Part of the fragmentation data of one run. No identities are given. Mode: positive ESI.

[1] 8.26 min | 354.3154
177.0945;521
187.0209;479
216.9222;538
264.2648;1000
295.2906;487
312.3116;571
319.3029;487
331.3112;857
332.3064;656
354.3151;941

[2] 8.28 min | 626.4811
89.0592;149
89.0723;157
111.1156;146
177.1113;157
195.1325;191
313.7116;159
316.7010;154
549.6942;149
609.5086;188
626.4810;1000

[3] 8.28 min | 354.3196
75.0251;500
113.0751;854
145.1044;423
216.9692;485
225.8219;577
331.3019;1000
335.9292;461
349.2856;531
349.3116;454
354.3153;431

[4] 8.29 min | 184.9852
115.9662;577
116.9638;514
124.0888;532
132.9650;406
133.9687;396
143.9592;487
145.9558;604
161.9734;1000
177.9528;423
184.9875;441

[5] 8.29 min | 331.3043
115.0752;814
125.0273;1000
208.9826;678
241.0336;983
273.0953;881
287.0573;797
308.9098;983
309.8959;848
314.3069;848
322.1655;780

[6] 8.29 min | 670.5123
125.1318;970
158.1038;970
168.0336;868
215.1483;868
244.1702;823
416.1120;765
416.9194;1000
419.2770;868
478.9670;794
623.7402;941

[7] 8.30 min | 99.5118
96.9856;675
97.0086;1000

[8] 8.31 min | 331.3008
149.0533;1000
162.9038;785
182.0921;816
214.8774;570
247.0299;677
285.8525;508
295.1019;754
306.9037;785
313.2995;985
329.1859;615

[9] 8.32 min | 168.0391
82.0258;425
133.9340;261
136.9625;440
151.0128;1000

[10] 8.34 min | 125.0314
124.0862;1000
124.1079;279
124.6162;151
125.0841;267
125.4120;105

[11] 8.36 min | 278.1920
80.9455;391
93.0060;341
105.0705;413
125.9804;312
184.8900;471
191.0848;377
197.9359;435
237.9721;319
241.8611;304
278.1893;1000

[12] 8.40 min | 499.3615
95.0803;130
226.9523;121
239.1482;117
264.8725;94
294.9482;137
298.9734;124
337.1177;112
456.7205;119
475.7827;98
499.3610;1000

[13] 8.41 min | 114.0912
111.0128;362
114.0919;1000

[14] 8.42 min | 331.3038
135.0868;445
149.0593;1000
162.9101;594
180.8710;375
214.0157;414
251.1777;547
303.2752;594
306.9002;383
329.2446;445
331.3039;953

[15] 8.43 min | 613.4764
168.9133;252
233.9170;243
277.1772;248
360.2220;223
371.9366;243
436.7924;317
530.7181;223
596.4209;322
611.5710;243
613.4803;1000

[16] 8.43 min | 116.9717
116.1503;919
116.9744;1000

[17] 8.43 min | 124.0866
86.9184;146
124.0874;1000

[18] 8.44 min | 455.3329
76.8893;109
90.0581;99
123.1140;115
174.0547;119
226.9493;111
329.1859;127
382.3330;109
400.7212;113
452.4735;127
455.3367;1000

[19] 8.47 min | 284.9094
80.9473;560
150.9426;690
216.9220;488
224.9829;500
251.9249;452
261.8969;1000
263.8962;512
266.2460;560
279.8977;536
283.2903;464

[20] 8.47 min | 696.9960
96.9190;633
187.1050;785
190.0122;734
215.1368;899
234.1754;671
272.8945;620
296.8939;721
304.2209;1000
505.3367;671
533.2719;709

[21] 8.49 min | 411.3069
190.9010;194
198.0841;204
292.9541;99
389.7892;156
390.7671;140
409.3224;150
409.3707;159
409.7046;35
411.3098;1000

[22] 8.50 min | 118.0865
106.5181;410
118.0854;1000

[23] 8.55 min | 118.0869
87.5589;144
106.7830;172
118.0869;1000

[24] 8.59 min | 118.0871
118.0855;1000

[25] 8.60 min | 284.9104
115.9617;473
143.9570;536
151.0157;409
169.1535;536
200.1233;536
216.9252;382
217.0800;409
218.9233;455
263.8896;364
283.2232;1000

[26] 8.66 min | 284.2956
201.9133;270
210.8921;343
215.8840;294
225.0695;250
233.8988;417
243.8904;304
251.9124;294
261.8902;279
266.8433;314
284.2978;1000

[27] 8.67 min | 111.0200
79.9932;458
85.9425;724
88.0022;617
89.0047;724
97.0140;1000
99.9385;213
99.9663;138
106.0144;660
108.9613;181
109.0206;691

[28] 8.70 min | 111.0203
89.9996;1000
98.0083;607
106.0161;595
111.0191;298

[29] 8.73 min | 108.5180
82.5164;81
99.5138;1000

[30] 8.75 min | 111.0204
98.0064;464
99.9426;309
100.0122;1000
106.0142;655

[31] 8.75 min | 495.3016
134.0884;219
182.8981;219
306.2741;191
346.7935;216
349.8953;198
366.2123;273
441.1663;248
449.3924;216
479.3936;205
495.3008;1000

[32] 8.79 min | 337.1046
100.0737;234
158.9646;193
185.8834;177
239.1266;170
242.8453;174
296.9111;193
303.3167;155
321.2345;208
321.3165;238
337.1045;1000

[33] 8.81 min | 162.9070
117.9634;265
124.0887;346
132.9672;222
135.9709;228
162.9052;1000

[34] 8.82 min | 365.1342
90.9773;299
151.0990;269
184.8873;343
186.0488;381
222.0022;522
280.9131;231
326.8780;216
345.8016;410
363.2808;358
365.1358;1000

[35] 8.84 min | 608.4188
115.1134;345
130.0582;333
162.0195;292
226.9493;298
262.8317;292
316.2868;304
324.9149;380
349.1848;386
605.1281;339
608.4179;1000

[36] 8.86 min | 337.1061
89.0591;243
107.0832;228
140.0649;178
141.0690;228
151.1430;183
184.8873;257
267.1162;257
319.2495;342
319.2873;238
337.1031;1000

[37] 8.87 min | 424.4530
143.9595;337
170.8359;271
184.8819;260
212.2135;304
218.9177;309
262.8994;282
311.8409;282
381.2105;321
389.9858;309
424.4485;1000

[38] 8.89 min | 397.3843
107.0853;371
109.1005;399
147.1188;364
175.1486;227
177.1622;220
187.0018;227
226.9494;266
233.2275;224
284.8061;241
397.3872;1000

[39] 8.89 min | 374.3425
90.9773;516
120.0846;317
150.0891;360
158.9572;311
233.0272;292
249.0557;230
262.8673;236
306.9039;304
345.1995;248
374.3458;1000

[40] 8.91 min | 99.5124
97.0111;1000
97.5071;737

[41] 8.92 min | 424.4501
90.9773;272
190.9040;359
200.2052;359
232.0813;236
284.3020;220
302.8463;256
335.7870;251
381.8398;364
404.8108;226
424.4537;1000

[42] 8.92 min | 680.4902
137.1302;517
168.0387;517
185.9540;567
251.0960;642
284.2532;1000
359.2871;542
617.7173;525
664.4396;558
664.4796;658
678.6269;525

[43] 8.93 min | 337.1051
173.1038;133
190.9011;240
197.9890;340
253.0684;113
253.1886;160
254.7251;207
337.1023;1000

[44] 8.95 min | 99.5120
99.0580;545
99.5116;1000

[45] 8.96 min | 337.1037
98.9848;885
151.0085;1000
168.0431;725
184.8872;739
190.8983;594
200.8665;898
205.1946;710
237.1080;609
243.8965;797
258.8600;609

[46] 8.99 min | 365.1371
129.9857;224
184.8838;321
190.9039;308
196.8717;410
244.0966;282
252.8804;359
305.1301;295
319.2778;353
326.9785;231
365.1344;1000

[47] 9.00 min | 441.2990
85.1005;819
106.9741;1000
117.0905;970
239.1481;940
272.9668;773
284.8167;970
306.9045;773
379.7716;773
400.8045;909
425.3133;864

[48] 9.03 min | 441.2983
158.9672;820
183.0135;771
184.0720;886
206.8527;935
295.0883;787
315.1638;935
353.1861;787
353.2945;853
380.7023;869
389.7098;1000

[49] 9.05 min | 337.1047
190.9040;527
222.1653;509
231.1132;409
302.8151;545
304.9116;391
320.3268;400
321.3167;382
322.3188;336
331.3249;754
337.1072;1000

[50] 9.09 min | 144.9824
121.9652;834
131.1420;160
131.9606;246
144.9805;1000

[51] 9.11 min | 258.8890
90.9772;1000
108.9884;413
183.0943;376
235.8916;275
257.1615;92

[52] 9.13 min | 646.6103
101.0946;550
108.9614;587
184.8956;542
212.9731;633
226.9487;1000
227.0873;542
281.2678;605
299.2693;615
309.2794;981
646.6086;798

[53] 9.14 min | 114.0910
97.0679;269
111.5162;339
114.0933;1000

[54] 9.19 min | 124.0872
97.0228;126
124.0872;1000

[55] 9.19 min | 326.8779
90.9747;582
136.0706;333
147.0167;438
158.9655;1000
160.9106;340
196.8271;307
262.8510;386
263.8974;386
264.8952;412
325.2016;301

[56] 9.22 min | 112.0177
97.0091;928
99.0066;425
106.0161;1000
110.0159;392

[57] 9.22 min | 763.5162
100.0836;374
101.0698;1000
133.0887;428
168.0437;367
205.1293;374
260.8823;388
299.0662;456
373.0953;395
439.2027;401
664.5160;435

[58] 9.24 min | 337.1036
151.0940;370
160.0819;141
171.1581;393
184.8953;215
209.1979;304
224.1934;437
296.8596;296
337.1045;1000

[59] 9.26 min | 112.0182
88.0024;451
97.0091;368
98.0083;526
100.0136;1000
101.0186;188
106.0143;526
108.8638;278
109.0183;940
110.0181;511

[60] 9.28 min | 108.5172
88.0023;1000
102.0523;525

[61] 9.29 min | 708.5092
108.0874;922
158.9622;740
179.1188;727
329.7309;857
495.2766;922
512.6611;1000
611.2616;766
701.4464;740
706.0450;753
706.4677;766

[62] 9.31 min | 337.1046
121.1061;464
179.1505;304
184.8899;416
190.8956;400
198.8599;288
218.8676;376
246.8642;352
247.0735;368
326.3569;448
337.1039;1000

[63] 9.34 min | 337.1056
190.9094;96
218.8706;194
256.1422;156
291.2453;118
299.1762;166
307.1963;108
319.2849;111
333.0493;162
335.1750;127
337.1020;1000

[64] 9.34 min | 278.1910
80.9473;630
105.0726;360
117.0669;652
149.0217;539
191.0852;472
203.1184;708
205.1008;562
220.1577;652
233.1282;1000
234.1268;528

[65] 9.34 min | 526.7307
90.9813;655
188.0007;464
189.0789;455
190.9007;1000
226.9582;536
342.7879;627
362.9247;482
410.7396;473
469.4341;473
524.5990;673

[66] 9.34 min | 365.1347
151.1014;541
158.9640;399
162.9063;344
208.9106;338
226.9583;365
276.8794;406
311.1532;318
348.3244;358
348.7355;426
365.1354;1000

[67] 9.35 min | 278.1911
80.9454;263
105.0725;329
135.1167;245
184.8871;245
191.0819;305
193.0992;347
204.0883;258
233.1405;629
271.1992;425
278.1876;1000

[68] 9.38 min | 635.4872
115.1089;618
185.1576;827
225.1051;682
243.1814;636
272.7007;646
282.8989;655
284.8080;618
300.2430;591
569.7563;609
632.5531;1000

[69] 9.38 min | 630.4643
81.0331;612
120.9858;500
213.9196;466
283.2665;500
302.7178;543
317.1747;1000
337.0956;578
492.8042;552
561.4380;707
628.5294;552

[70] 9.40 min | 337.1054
190.8987;354
191.8998;306
194.8883;245
203.0507;442
255.1223;306
276.8666;238
285.0771;272
286.8958;435
311.1502;469
337.1060;1000

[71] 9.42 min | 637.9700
76.0757;553
173.1501;732
186.0488;593
210.9211;521
214.1536;569
241.2063;528
284.8094;553
298.9701;537
339.2858;1000
637.9626;610

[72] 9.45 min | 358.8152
80.9454;306
105.0338;500
109.1024;507
163.0747;754
190.9043;1000
217.0771;381
317.1428;403
355.8357;284
357.1757;284
357.2228;284

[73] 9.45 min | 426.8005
90.9742;930
170.0389;440
184.8844;370
209.9086;390
258.8855;480
280.8196;350
311.8406;490
312.8454;500
359.9199;400
425.2782;1000

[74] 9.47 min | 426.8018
87.0425;358
90.9770;432
90.9943;372
107.9716;527
191.9049;378
276.7767;399
289.1556;365
310.8422;500
384.3372;426
425.2836;1000

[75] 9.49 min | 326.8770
90.9759;1000
158.9684;953
181.9498;500
184.8871;508
206.9153;508
227.0928;461
233.8985;359
261.1068;461
261.8905;406
282.8185;367

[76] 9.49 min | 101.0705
100.5096;743
101.0723;1000

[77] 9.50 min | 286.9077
135.9684;681
184.8871;841
193.1516;739
217.2001;1000
222.8766;609
256.8264;594
261.9048;551
262.8959;681
281.9109;826
285.0931;551

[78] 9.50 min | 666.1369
187.1293;1000
234.0171;839
268.1794;790
304.2068;827
343.7686;839
439.3049;926
484.3191;778
531.4506;852
663.4614;950
663.5532;926

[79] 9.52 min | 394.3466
90.9752;179
114.1342;192
158.9641;182
184.8897;172
226.9507;497
319.2525;212
322.2429;136
324.8069;172
347.0887;189
394.3513;1000

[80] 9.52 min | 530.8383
90.9809;453
158.9644;453
184.8881;394
197.0528;358
200.9593;460
203.0359;423
210.8889;409
226.9549;1000
253.2199;372
342.7763;380

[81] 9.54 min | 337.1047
90.9772;139
118.9716;77
190.9037;117
209.1834;91
248.8922;130
257.7799;101
295.1938;86
319.0893;79
335.3494;77
337.1065;1000

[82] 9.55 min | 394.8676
158.9665;891
184.8979;781
199.9939;938
252.1646;750
280.8928;797
322.2576;781
325.8685;781
346.8334;1000
353.8659;984
367.2089;984

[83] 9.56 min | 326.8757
90.9771;729
153.0897;442
158.9634;984
173.0986;388
176.0377;419
245.8875;419
261.8952;752
261.9268;450
263.8866;1000
325.2125;504

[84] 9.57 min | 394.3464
90.9762;488
151.0091;570
154.9400;463
156.9782;496
158.9650;735
168.0359;537
226.9530;958
366.0329;455
373.1259;421
394.3426;1000

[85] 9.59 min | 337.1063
80.9759;168
168.0334;136
168.0721;234
190.9024;110
268.8539;130
269.8752;92
291.9412;121
299.7060;107
321.1740;121
337.1047;1000

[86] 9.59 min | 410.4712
90.9773;281
181.9473;167
208.8847;177
284.8182;247
297.8264;171
322.8185;194
380.7758;194
388.8049;177
390.2645;194
410.4715;1000

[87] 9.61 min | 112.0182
98.0102;544
107.0133;1000
109.0153;985

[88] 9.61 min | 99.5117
97.0110;736
98.0083;1000

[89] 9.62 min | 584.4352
82.9430;450
90.9754;683
151.1161;467
170.2051;483
181.9500;492
191.9035;517
242.8484;633
248.8643;1000
284.8103;458
546.0318;517

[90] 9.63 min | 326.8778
90.9767;1000
90.9894;447
131.0964;310
158.9638;770
160.9736;350
190.0205;234
190.8991;288
261.1135;270
261.8969;389
302.9200;345

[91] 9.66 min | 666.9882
173.1552;377
226.9494;492
284.8184;355
327.9070;366
342.2436;415
345.7981;361
359.2532;366
476.3426;399
663.5538;404
666.9847;1000

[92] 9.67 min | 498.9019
158.9597;1000
159.9689;529
184.8901;667
188.9097;579
190.8958;588
258.8923;529
370.8259;529
382.7415;549
383.3095;618
431.0573;1000

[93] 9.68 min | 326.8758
90.9760;770
158.9632;1000
202.8747;246
253.9134;234
263.8845;258
279.9088;369
279.9342;254
309.2518;214
314.8846;222
325.3305;226

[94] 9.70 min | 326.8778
90.9755;632
107.9674;188
116.9722;226
158.9652;1000
210.8832;251
238.8856;201
259.8940;234
261.8934;226
273.1801;226
281.8914;201

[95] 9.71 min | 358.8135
148.9366;233
163.0727;315
188.9175;189
190.9018;1000
191.2087;281
191.9048;194
192.9003;296
357.1870;252
357.2245;257
357.2696;267

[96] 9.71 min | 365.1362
90.9772;323
157.8935;311
158.1084;311
167.0015;329
184.8927;280
207.9604;280
250.8783;373
270.8784;280
289.1319;342
365.1391;1000

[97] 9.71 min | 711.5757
117.0904;565
193.0908;542
212.0367;603
243.1549;511
269.2645;550
380.2519;634
400.1479;672
401.2350;1000
701.0452;519
711.5722;977

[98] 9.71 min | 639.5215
218.9204;304
227.0599;248
236.9028;290
267.2653;262
284.8158;332
285.8119;252
425.1910;290
636.4936;248
637.5317;341
639.5157;1000

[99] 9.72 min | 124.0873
107.0584;37
124.0865;1000

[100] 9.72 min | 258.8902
90.9776;1000
108.9861;329
147.0118;311
149.0993;419
162.1232;263
174.9079;258
190.9038;389
212.1149;263
235.8973;293
257.1325;317

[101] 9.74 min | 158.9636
90.9773;1000
91.9792;192
118.1556;92

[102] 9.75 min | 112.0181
89.0028;1000
97.0110;829
98.0870;328
100.0100;782
100.9546;750
106.8529;735
109.0194;938

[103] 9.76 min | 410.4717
177.0150;204
192.1887;197
203.2033;208
216.9279;193
240.9036;219
243.9462;175
297.8229;197
325.9799;190
371.7180;182
410.4693;1000

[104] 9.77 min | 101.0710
82.9322;193
101.0717;1000

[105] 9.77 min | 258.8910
82.9612;291
90.9773;1000
132.9925;374
174.0889;304
190.0137;304
201.0951;222
251.9000;399
257.1393;247

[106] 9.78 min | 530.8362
90.9778;471
171.1383;585
226.9499;1000
258.0039;675
283.2623;821
299.8474;496
308.8853;471
323.2332;415
362.8304;423
464.8929;471

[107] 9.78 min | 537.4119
184.8892;115
268.8509;115
283.2806;131
285.8225;103
326.9034;125
330.8510;143
341.8246;107
354.8733;153
449.0046;105
537.4134;1000

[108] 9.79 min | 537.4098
158.0762;121
184.8928;117
232.8997;115
284.8183;177
295.9153;115
317.9367;117
352.8014;155
530.8191;115
534.3195;117
537.4131;1000

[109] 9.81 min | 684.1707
100.0857;828
117.0928;758
133.1071;748
186.1193;697
273.1871;1000
280.8932;697
302.1961;1000
432.8627;737
672.1481;717
681.5385;959

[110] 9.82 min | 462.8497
90.9886;328
113.1343;306
127.1522;306
158.9638;541
181.9499;295
184.8838;317
226.9506;1000
227.9595;290
229.0775;323
380.8881;383

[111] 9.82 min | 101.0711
87.5589;431
101.0709;1000

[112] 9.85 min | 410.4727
158.9671;160
216.9182;234
245.1212;258
252.9229;201
258.2143;164
343.7896;275
350.8211;271
372.0821;193
390.7986;180
410.4754;1000

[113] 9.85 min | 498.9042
80.9455;548
96.9170;529
181.9499;548
184.8902;481
222.8351;471
226.9529;1000
252.8755;587
303.1227;471
424.2039;490
496.8239;490

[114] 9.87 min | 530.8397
120.9837;339
158.9647;333
184.8900;316
226.1115;363
226.9517;1000
229.0144;310
278.9009;298
326.8097;368
352.7938;351
362.9261;562

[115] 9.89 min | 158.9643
90.9774;1000
103.0932;60
117.9614;169
133.9779;130
140.9912;215

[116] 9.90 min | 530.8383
90.9793;302
128.1565;270
133.0957;328
175.0318;281
201.8598;349
226.9526;1000
248.2471;281
306.8943;275
363.0842;270
510.2652;302

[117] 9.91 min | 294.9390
90.9758;333
91.9774;149
136.0869;197
155.1406;133
158.9626;279
187.1241;136
189.8205;282
226.9509;1000
227.9533;162
270.9933;146

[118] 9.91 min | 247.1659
80.9509;216
107.0668;94
124.0863;1000
125.0930;282
135.9733;231
148.0875;216
190.9919;145
204.9785;220
245.1495;125

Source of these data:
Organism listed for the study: Homo sapiens
Instrument: maXis
Study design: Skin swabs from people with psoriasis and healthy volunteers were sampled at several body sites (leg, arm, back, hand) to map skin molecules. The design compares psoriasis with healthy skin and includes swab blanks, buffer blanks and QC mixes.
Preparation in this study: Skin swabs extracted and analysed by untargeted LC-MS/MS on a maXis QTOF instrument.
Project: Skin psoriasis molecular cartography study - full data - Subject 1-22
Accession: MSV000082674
